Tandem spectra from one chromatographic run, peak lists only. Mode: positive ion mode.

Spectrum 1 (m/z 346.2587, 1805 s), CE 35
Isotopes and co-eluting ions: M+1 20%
strong (>30%): 172.8865 213.0692 275.2784 293.1254 311.1323
medium (5-30%): 155.0754 195.1896 310.2390 328.1655

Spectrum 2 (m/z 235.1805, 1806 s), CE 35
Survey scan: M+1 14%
strong (>30%): 86.0625
medium (5-30%): 87.0586

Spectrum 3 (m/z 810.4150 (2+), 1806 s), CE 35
strong (>30%): 679.7971 680.5589 736.3411 737.0789 801.8303 1164.4407
medium (5-30%): 666.1324 722.6193 723.5793 727.7991 738.0607 787.8276 788.6513 793.5850 802.4968 994.3476 1065.3853 1066.4351 1165.5098 1166.4819 1221.4419 1222.5251

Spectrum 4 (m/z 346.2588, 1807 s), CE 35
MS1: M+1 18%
strong (>30%): 155.1139 172.9506 213.0804 275.2811 293.1166 310.8965
medium (5-30%): 195.0662 252.8817 310.0057 328.0488

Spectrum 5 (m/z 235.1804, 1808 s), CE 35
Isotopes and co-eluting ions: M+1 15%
strong (>30%): 86.0536
medium (5-30%): 87.1092

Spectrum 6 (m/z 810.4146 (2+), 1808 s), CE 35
strong (>30%): 680.0364 736.6031
medium (5-30%): 666.0898 681.0474 722.3925 723.0633 737.3829 738.0378 788.0843 801.7667 802.5137 1065.3672 1066.4414 1164.4785 1165.5049 1221.4429 1222.4988
weak (<5%): 793.6821 1166.4883

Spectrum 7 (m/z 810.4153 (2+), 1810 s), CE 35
strong (>30%): 680.0616 736.5788 801.8950
medium (5-30%): 666.0967 681.0412 722.6605 737.6538 788.0498 793.4109 1065.4358 1164.3999 1165.4341 1221.4783
weak (<5%): 789.0628 994.2671 1166.4668 1222.4952

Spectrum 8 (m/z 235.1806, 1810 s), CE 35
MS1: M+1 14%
strong (>30%): 86.0431
medium (5-30%): 87.0854

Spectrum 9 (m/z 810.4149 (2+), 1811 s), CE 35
strong (>30%): 680.0294 736.5627
medium (5-30%): 666.0164 681.0008 722.6231 737.5490 788.0648 793.4918 801.7249 1065.4404 1164.4058 1165.5376 1221.3853 1222.5151
weak (<5%): 727.7466 1066.4659

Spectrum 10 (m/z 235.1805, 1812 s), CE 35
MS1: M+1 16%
strong (>30%): 86.0352
medium (5-30%): 87.0454

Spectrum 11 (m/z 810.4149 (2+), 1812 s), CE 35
strong (>30%): 679.7948 680.6282 736.2945 737.1146 802.0340 1164.4974
medium (5-30%): 665.9246 666.7488 722.6155 787.8298 788.5555 801.3928 994.4688 1065.3755 1066.4565 1165.5609 1166.5071 1221.4526 1222.5017
weak (<5%): 308.2482 793.3953 794.0051

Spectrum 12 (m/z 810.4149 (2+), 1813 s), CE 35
strong (>30%): 680.2082 736.5991
medium (5-30%): 665.8632 666.5161 722.6149 737.5448 787.8113 788.5544 793.1990 801.7082 1065.4395 1164.4087 1165.5183 1221.4532 1222.5420
weak (<5%): 994.4167

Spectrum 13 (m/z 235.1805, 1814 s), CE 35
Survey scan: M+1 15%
strong (>30%): 86.0649
medium (5-30%): 87.1289

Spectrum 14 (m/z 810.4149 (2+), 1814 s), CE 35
strong (>30%): 680.0964 736.3658 737.0566 802.0359 1164.4790
medium (5-30%): 665.8143 666.6429 680.9044 681.6245 722.3638 722.9778 738.0455 787.9238 788.5662 793.2243 801.3974 1065.3467 1066.3597 1165.5509 1166.4937 1221.3947 1222.5596

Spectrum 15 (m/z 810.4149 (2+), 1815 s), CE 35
strong (>30%): 680.0668 736.3795 737.1094
medium (5-30%): 666.0809 681.0915 722.6060 723.4901 728.0642 788.1210 793.1742 794.0974 801.3907 802.0139 994.3836 1065.3834 1066.4888 1164.4357 1165.4607 1166.5376 1221.5300 1222.5186
weak (<5%): 308.1774

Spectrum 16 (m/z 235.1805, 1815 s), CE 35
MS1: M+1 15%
strong (>30%): 86.0671
medium (5-30%): 87.0458

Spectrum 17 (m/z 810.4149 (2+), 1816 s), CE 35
strong (>30%): 680.0943 736.5838
medium (5-30%): 666.0946 681.1835 722.6544 737.5007 787.8824 788.6313 801.9009 1065.4469 1164.4910 1165.4924 1221.5659 1222.5261
weak (<5%): 793.1002 793.9886 994.3779 1066.4792 1166.4661

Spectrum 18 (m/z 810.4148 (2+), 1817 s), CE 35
strong (>30%): 679.7935 680.6047 736.3054 737.0535 1164.3671
medium (5-30%): 666.0390 666.9939 722.3222 723.1071 788.0576 789.1346 793.3701 794.0707 801.7587 994.3177 1065.3926 1066.3740 1165.4319 1166.5303 1221.3672 1222.4440 1223.5042

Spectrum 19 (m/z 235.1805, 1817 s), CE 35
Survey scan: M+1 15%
strong (>30%): 86.0598
medium (5-30%): 87.0434

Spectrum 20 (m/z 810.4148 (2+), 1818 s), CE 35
strong (>30%): 680.5999 736.5650
medium (5-30%): 665.9270 679.7563 722.2820 723.0703 737.5803 787.7677 788.3805 801.7977 802.5121 1065.4530 1164.4408 1165.4999 1221.4124 1222.4659
weak (<5%): 666.5468 728.0388 793.1642 794.0552 994.3903

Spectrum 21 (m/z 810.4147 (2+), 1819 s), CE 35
strong (>30%): 680.0439 736.5536
medium (5-30%): 665.8293 666.5761 681.0643 722.6177 737.5782 787.8976 788.5287 793.5107 801.7396 1065.4500 1164.4380 1165.4536 1221.5148 1222.5084
weak (<5%): 994.3975 1066.5483 1166.4724

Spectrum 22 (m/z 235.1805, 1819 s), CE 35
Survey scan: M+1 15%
strong (>30%): 86.0711
medium (5-30%): 87.0410

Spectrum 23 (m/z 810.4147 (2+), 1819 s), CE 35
strong (>30%): 680.1166 736.3418 737.0158 801.8210 1164.4011
medium (5-30%): 666.2337 681.1201 722.6584 728.1174 738.0087 788.0974 789.0423 793.6082 802.5421 994.4412 1065.4731 1066.4824 1165.4276 1166.5342 1221.5548 1222.5874
weak (<5%): 723.5457

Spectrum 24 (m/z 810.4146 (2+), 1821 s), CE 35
strong (>30%): 679.7978 680.5357 736.2911 737.0390 788.1855 1164.3433
medium (5-30%): 665.8120 666.6423 722.4064 723.0800 727.7337 738.0106 793.0901 794.0078 801.8879 1065.4978 1066.4059 1165.4551 1166.4775 1221.4174 1222.5239
weak (<5%): 681.6233

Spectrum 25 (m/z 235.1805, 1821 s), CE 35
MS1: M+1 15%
strong (>30%): 86.0574
medium (5-30%): 87.0811

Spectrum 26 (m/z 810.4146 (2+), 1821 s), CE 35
strong (>30%): 680.5051 736.5822 801.9604
medium (5-30%): 665.8041 666.5101 679.8052 722.3427 723.1246 737.5666 787.8618 788.5875 793.5828 1065.4135 1066.4391 1164.4788 1165.4910 1221.5034
weak (<5%): 681.5664 994.4192 1166.3977 1222.5227

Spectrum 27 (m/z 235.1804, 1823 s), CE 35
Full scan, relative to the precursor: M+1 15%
strong (>30%): 86.0615
medium (5-30%): 87.0527

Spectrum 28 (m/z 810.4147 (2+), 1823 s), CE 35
strong (>30%): 679.7964 680.5501 736.3599 737.0031 801.8952 1164.4288
medium (5-30%): 666.1575 681.5867 722.6441 738.0950 787.8989 788.5483 793.1357 794.1766 994.3740 1065.4155 1066.5051 1165.4229 1166.4642 1221.5439 1222.4680
weak (<5%): 727.7220

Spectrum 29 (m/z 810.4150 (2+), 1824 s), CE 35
strong (>30%): 679.8192 680.4843 736.3709 737.1245
medium (5-30%): 665.8979 666.5739 722.3807 723.1035 727.6927 787.8928 788.5452 793.2465 801.4358 802.0542 994.3674 1065.4158 1066.4154 1164.4551 1165.5358 1166.4707 1221.4578 1222.5437

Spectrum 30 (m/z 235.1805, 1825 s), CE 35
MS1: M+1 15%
strong (>30%): 86.0270
medium (5-30%): 87.1323

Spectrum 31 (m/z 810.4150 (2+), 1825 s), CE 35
strong (>30%): 679.8113 680.4920 736.2849 737.1221 801.8843
medium (5-30%): 665.8176 666.5395 681.5179 722.3013 723.0663 788.0103 793.1458 994.4092 1065.4115 1066.4105 1164.3989 1165.5266 1221.4448 1222.4679
weak (<5%): 1166.4701

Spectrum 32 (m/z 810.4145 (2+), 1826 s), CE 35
strong (>30%): 680.0516 736.5695
medium (5-30%): 666.0306 681.1049 722.6529 737.5572 788.0750 793.2366 801.7424 994.3867 1065.3832 1164.4578 1165.4766 1221.5293 1222.4652
weak (<5%): 789.0798 1066.3829

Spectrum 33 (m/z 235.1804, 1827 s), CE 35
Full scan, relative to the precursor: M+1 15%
strong (>30%): 86.0643
medium (5-30%): 87.0354

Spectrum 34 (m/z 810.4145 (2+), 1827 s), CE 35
strong (>30%): 680.0486 736.3727 737.0830 801.8504 1164.4221
medium (5-30%): 666.0793 681.0336 722.6833 738.1822 788.0811 789.0297 793.3472 802.5836 994.3855 995.3018 1065.4866 1066.4604 1165.4585 1166.4741 1221.5546 1222.5449
weak (<5%): 728.2488

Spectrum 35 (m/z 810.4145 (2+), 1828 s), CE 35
strong (>30%): 680.5291 736.5547
medium (5-30%): 666.1045 679.7856 681.6396 722.3477 723.0942 737.4638 788.0601 793.5505 801.8359 1065.4086 1164.4785 1165.4547 1221.4358 1222.4674
weak (<5%): 789.1546 1066.4058 1166.4628

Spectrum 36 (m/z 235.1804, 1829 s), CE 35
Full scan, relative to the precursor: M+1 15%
strong (>30%): 86.0768
medium (5-30%): 87.1288

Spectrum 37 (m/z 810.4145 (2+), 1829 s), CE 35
strong (>30%): 680.0402 736.5666
medium (5-30%): 666.0657 681.0260 722.5992 737.5428 788.1230 793.2252 801.7369 802.5721 1065.4333 1164.3739 1165.4282 1221.4365 1222.3774
weak (<5%): 728.1143 788.9385 994.3611 1066.3604

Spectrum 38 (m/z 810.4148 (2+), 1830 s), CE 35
strong (>30%): 679.8082 680.5701 736.3008 736.9907 1164.4869
medium (5-30%): 665.8468 666.5668 722.3234 723.0952 727.6858 738.0110 788.0214 788.9421 793.2382 801.8375 994.3843 1065.4072 1066.4485 1165.4714 1166.4934 1221.5486 1222.5959

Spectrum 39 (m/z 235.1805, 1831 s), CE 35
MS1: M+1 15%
strong (>30%): 86.0843
medium (5-30%): 87.0567

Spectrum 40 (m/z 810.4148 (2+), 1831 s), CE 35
strong (>30%): 680.0841 736.5491
medium (5-30%): 666.0938 681.1098 722.6898 737.4410 788.0535 789.0190 793.0939 801.9493 1065.4364 1164.4055 1165.4141 1221.4459 1222.4437
weak (<5%): 794.1125 994.3436

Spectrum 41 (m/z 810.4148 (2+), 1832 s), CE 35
strong (>30%): 680.0476 736.5526
medium (5-30%): 666.0594 681.0223 722.5784 727.8168 737.5137 787.8629 788.5657 801.7000 1065.4014 1164.4294 1165.4899 1221.4807
weak (<5%): 667.0471 793.0338 1066.4009 1166.4897 1222.5613

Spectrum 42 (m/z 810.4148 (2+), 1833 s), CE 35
strong (>30%): 680.0867 736.5690 802.0274
medium (5-30%): 665.7699 666.4964 681.0303 722.6553 737.5854 787.8089 788.5043 793.0732 801.4156 1065.4500 1164.3945 1165.4127 1166.4910 1221.4758
weak (<5%): 994.3596 1066.4835 1222.3983

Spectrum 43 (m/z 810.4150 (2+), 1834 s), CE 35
strong (>30%): 680.0601 736.5739
medium (5-30%): 665.8981 666.5644 681.0574 722.6619 737.4886 787.8069 788.5127 793.0877 801.8414 1065.4550 1164.4612 1165.4524 1221.4729 1222.5308
weak (<5%): 727.7719 994.4023 1066.4380 1166.4391

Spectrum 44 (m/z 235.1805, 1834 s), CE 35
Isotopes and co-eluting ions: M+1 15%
strong (>30%): 86.0727
medium (5-30%): 87.1490

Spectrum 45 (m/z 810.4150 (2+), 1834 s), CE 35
strong (>30%): 680.0475 736.5640
medium (5-30%): 665.8298 666.6057 681.0282 722.5568 737.5076 787.8660 788.5684 793.1391 801.3543 802.0521 994.4642 1065.4292 1164.4880 1165.5146 1221.3890 1222.4653
weak (<5%): 727.7621 1066.4656 1166.5338

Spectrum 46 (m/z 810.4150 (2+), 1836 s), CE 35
strong (>30%): 679.8245 680.6521 736.2505 737.0655 1164.4827
medium (5-30%): 308.2356 665.8082 666.5612 722.2852 722.9398 787.8403 788.5658 793.2390 794.1026 801.7626 994.3557 1065.3523 1066.3970 1165.4368 1166.4805 1221.4734 1222.5012

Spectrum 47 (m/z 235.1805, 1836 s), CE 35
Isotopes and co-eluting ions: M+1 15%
strong (>30%): 86.0504
medium (5-30%): 87.1478

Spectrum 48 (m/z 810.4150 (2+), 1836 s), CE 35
strong (>30%): 736.5701
medium (5-30%): 666.0545 679.7894 680.5325 722.6331 737.5274 788.0459 793.1899 801.7900 802.5405 1065.4528 1164.4180 1165.4729 1221.4384 1222.4827
weak (<5%): 728.0468 789.1509 994.3514 1066.4784

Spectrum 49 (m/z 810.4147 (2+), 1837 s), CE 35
strong (>30%): 680.0321 736.5924
medium (5-30%): 665.8528 666.4712 681.0201 722.6627 737.5615 787.8182 788.4470 793.3535 801.8747 1065.4655 1066.4557 1164.4307 1165.5139 1166.5846 1221.5632 1222.5181
weak (<5%): 994.4146

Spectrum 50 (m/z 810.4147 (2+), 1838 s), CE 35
strong (>30%): 680.0474 736.3269 736.9952 801.7901 1164.4915
medium (5-30%): 666.1010 681.1116 722.6475 723.4749 727.6853 737.9907 788.0629 789.0877 793.1439 802.4836 994.3035 1065.4377 1066.4857 1165.4934 1166.4659 1221.3859 1222.4486

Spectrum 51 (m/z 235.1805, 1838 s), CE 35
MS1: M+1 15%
strong (>30%): 86.0617
medium (5-30%): 87.0253

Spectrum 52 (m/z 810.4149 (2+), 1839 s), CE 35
strong (>30%): 680.0479 736.5714
medium (5-30%): 666.0841 681.1702 722.3162 722.9424 737.4935 787.7833 788.5277 793.0545 801.7084 1065.4407 1164.4478 1165.5215 1221.4731 1222.5586
weak (<5%): 1066.4138

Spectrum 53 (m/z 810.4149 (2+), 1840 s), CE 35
strong (>30%): 736.5695
medium (5-30%): 665.8316 666.5733 679.8930 680.5339 722.5882 737.3973 738.0276 788.0970 793.6111 801.9894 1065.3953 1164.4355 1165.4988 1221.5052
weak (<5%): 723.6140 789.1415 994.4598 1066.3929 1222.4895

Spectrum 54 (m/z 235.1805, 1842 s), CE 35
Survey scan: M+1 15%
strong (>30%): 86.0614
medium (5-30%): 87.0912

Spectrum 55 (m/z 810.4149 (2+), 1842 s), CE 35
strong (>30%): 680.0173 736.5640
medium (5-30%): 666.0986 681.0500 722.6844 737.5967 788.0294 788.9687 801.7142 802.4867 1065.3638 1164.4178 1165.4800 1221.4059
weak (<5%): 727.9991 793.1764 994.3904 1066.3833 1166.4255 1222.4664

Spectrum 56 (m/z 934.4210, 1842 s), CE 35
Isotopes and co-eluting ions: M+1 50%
strong (>30%): 916.4205 917.2692
medium (5-30%): 634.3100 899.3367 900.1849
weak (<5%): 889.1971 906.2330

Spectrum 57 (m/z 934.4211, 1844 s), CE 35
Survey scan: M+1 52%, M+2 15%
strong (>30%): 916.2441 917.2162
medium (5-30%): 899.4116 900.2803 918.3283
weak (<5%): 901.1639

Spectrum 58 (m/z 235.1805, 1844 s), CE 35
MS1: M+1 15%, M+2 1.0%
strong (>30%): 86.0245
medium (5-30%): 87.0492

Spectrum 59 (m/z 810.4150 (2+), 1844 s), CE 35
strong (>30%): 680.1362 736.6389 801.8259
medium (5-30%): 666.1789 680.9214 722.7332 737.4584 788.1923 793.6525 802.5334 1065.4270 1066.4404 1164.5319 1165.4438 1221.4529 1222.5398
weak (<5%): 789.0140 994.3831 1166.4678

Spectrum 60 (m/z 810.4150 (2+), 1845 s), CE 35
strong (>30%): 680.0334 736.5208
medium (5-30%): 666.1013 681.0206 722.5927 737.5119 787.9084 788.7639 793.4932 802.1642 1065.3566 1164.4490 1165.5068 1221.4556
weak (<5%): 1066.3989 1222.4958

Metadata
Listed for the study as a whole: Jatropha curcas, blank sample
Instrument: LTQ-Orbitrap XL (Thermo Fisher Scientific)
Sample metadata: isolate: KDRI2022_SE15_JC0004; dev stage: stage 4; tissue: fruit; organism: Jatropha curcas
Dataset: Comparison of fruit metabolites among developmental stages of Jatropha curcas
